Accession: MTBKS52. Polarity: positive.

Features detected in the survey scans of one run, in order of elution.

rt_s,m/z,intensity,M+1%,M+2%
908,239.242,1.8e1,-,-
908,102.509,1.4e1,-,-
908,640.116,1.3e1,-,-
909,467.282,6.3e1,-,-
909,991.530,2.1e1,-,-
909,577.560,1.9e1,-,-
909,676.664,1.6e1,-,-
909,508.494,3.0e1,-,-
909,540.555,2.5e1,-,-
909,578.193,2.2e1,-,-
910,241.888,2.1e1,-,-
910,539.545,1.9e1,-,-
910,629.591,1.1e1,-,-
910,543.203,5.4e1,28,-
910,186.983,4.7e1,-,-
910,550.542,4.3e1,-,-
910,138.984,3.5e1,-,-
910,560.521,2.5e1,-,-
910,558.515,1.7e1,-,-
910,692.699,1.5e1,-,-
910,464.427,1.1e1,-,-
911,302.983,5.0e1,-,-
911,101.509,4.5e1,-,-
911,245.885,4.2e1,-,-
911,142.993,3.5e1,-,-
911,185.991,1.8e1,-,-
911,145.958,4.9e1,-,-
911,536.522,4.2e1,-,-
911,562.537,3.5e1,-,-
911,594.603,3.5e1,-,-
911,114.016,3.0e1,-,-
911,453.787,2.6e1,-,-
911,665.670,1.1e1,-,-
912,141.957,3.4e1,-,-
912,286.920,2.3e1,-,-
912,685.140,1.7e1,-,-
912,183.964,1.5e1,-,-
912,484.479,1.5e1,-,-
912,545.185,1.2e1,-,-
912,312.267,1.1e1,-,-
